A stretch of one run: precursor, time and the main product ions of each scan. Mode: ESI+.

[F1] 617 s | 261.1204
{"mz": [80.9063, 90.9447, 91.9491, 132.9624, 147.0872, 161.0740, 170.9500, 193.0198, 193.0632, 195.0813, 198.9751, 203.0056, 204.0145, 206.0957, 220.1504, 226.2441, 243.0639, 245.1298],
 "i": [351, 999, 486, 634, 418, 567, 432, 445, 405, 445, 418, 500, 459, 607, 392, 486, 553, 648]}

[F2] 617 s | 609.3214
{"mz": [121.0444, 156.9242, 184.9596, 193.0656, 195.0859, 226.9369, 237.0966, 248.0720, 265.0536, 313.1488, 335.1763, 345.0060, 349.1831, 361.1198, 415.2059, 607.2504, 607.3357, 607.4132],
 "i": [274, 353, 398, 333, 353, 470, 340, 294, 281, 313, 366, 398, 496, 294, 287, 451, 673, 999]}

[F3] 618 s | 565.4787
{"mz": [80.9149, 82.9116, 90.9450, 123.0151, 158.9420, 181.0679, 184.9558, 193.0713, 197.0555, 226.9344, 286.1182, 335.1440, 350.9508, 371.1548, 397.0727, 563.2780, 563.3646, 565.4808],
 "i": [249, 130, 168, 222, 200, 152, 119, 173, 160, 214, 127, 141, 162, 168, 135, 238, 265, 999]}

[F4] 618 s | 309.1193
{"mz": [121.0367, 123.0165, 126.9497, 151.0451, 169.0234, 172.9561, 181.0641, 228.0412, 228.1089, 237.0885, 238.8961, 241.0912, 272.1216, 275.1326, 307.1027, 307.1424, 307.1998, 309.1195],
 "i": [181, 225, 241, 187, 209, 206, 174, 159, 140, 238, 152, 193, 155, 162, 149, 999, 273, 815]}

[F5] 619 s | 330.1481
{"mz": [95.0130, 136.0178, 137.0339, 160.9357, 162.9756, 175.0157, 183.9848, 196.9583, 203.0483, 205.9678, 224.7866, 255.1017, 261.9170, 270.1277, 273.0253, 273.0884, 290.9500, 293.1208],
 "i": [575, 999, 833, 590, 802, 621, 560, 560, 590, 590, 605, 833, 560, 636, 636, 787, 666, 605]}

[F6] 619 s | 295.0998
{"mz": [90.9464, 97.0710, 123.0129, 123.0527, 155.0428, 158.9426, 165.0338, 177.0621, 179.0457, 181.0615, 213.0899, 221.0986, 226.9318, 235.1156, 238.0920, 293.1239, 293.1565, 295.1025],
 "i": [835, 92, 337, 135, 85, 999, 177, 108, 101, 247, 97, 193, 348, 384, 148, 236, 301, 186]}

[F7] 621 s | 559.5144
{"mz": [123.0180, 158.9387, 183.0523, 211.0794, 218.9002, 223.0799, 296.1804, 313.0136, 357.1776, 423.1991, 425.0740, 488.2231, 488.3446, 556.3201, 557.2807, 557.4157, 557.4870, 559.5179],
 "i": [145, 204, 105, 133, 163, 153, 107, 103, 113, 131, 103, 121, 117, 103, 230, 127, 163, 999]}

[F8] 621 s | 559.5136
{"mz": [90.9482, 121.0368, 123.0184, 151.0492, 204.0340, 205.0284, 226.9334, 230.0859, 249.0947, 295.1372, 307.1736, 363.1691, 431.0621, 443.2172, 498.2369, 557.2971, 557.3965, 559.5126],
 "i": [72, 61, 69, 63, 92, 120, 72, 83, 95, 67, 101, 69, 61, 113, 67, 202, 63, 999]}

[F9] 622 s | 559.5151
{"mz": [123.0144, 156.9622, 164.0593, 184.8690, 216.9081, 253.0966, 288.1320, 313.1437, 323.1356, 325.1206, 425.2104, 499.2475, 503.2057, 515.2237, 557.2460, 557.2904, 557.4432, 559.5135],
 "i": [62, 52, 54, 66, 94, 86, 69, 72, 74, 68, 52, 61, 69, 53, 108, 192, 66, 999]}

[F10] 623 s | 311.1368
{"mz": [90.9469, 97.0378, 107.9378, 123.0159, 148.0917, 164.0562, 179.0465, 181.0602, 186.9748, 193.0633, 195.0800, 209.0309, 237.0974, 251.1203, 253.0829, 309.1259, 309.1517, 311.1333],
 "i": [114, 144, 250, 174, 80, 120, 280, 110, 95, 219, 142, 80, 250, 84, 105, 308, 321, 999]}

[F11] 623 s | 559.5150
{"mz": [181.0652, 216.9021, 218.8987, 223.0779, 226.9338, 281.0801, 291.1583, 327.1348, 388.8908, 417.2198, 423.1243, 556.2791, 557.2318, 557.3076, 557.3700, 557.4252, 557.4832, 559.5165],
 "i": [40, 23, 21, 30, 25, 32, 20, 26, 20, 36, 23, 44, 36, 87, 30, 24, 39, 999]}

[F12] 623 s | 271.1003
{"mz": [111.0879, 175.1319, 179.0863, 182.0680, 184.1908, 185.0759, 186.2050, 197.0586, 199.0312, 205.0192, 223.0414, 226.9321, 227.0108, 230.1212, 234.1265, 254.1397, 254.2310, 271.0980],
 "i": [154, 224, 168, 238, 210, 189, 251, 503, 140, 217, 196, 203, 175, 258, 300, 217, 468, 999]}

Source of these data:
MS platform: maXis
Run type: blank
Title: 20200205 FecalKit LCMS Evaluation
Accession: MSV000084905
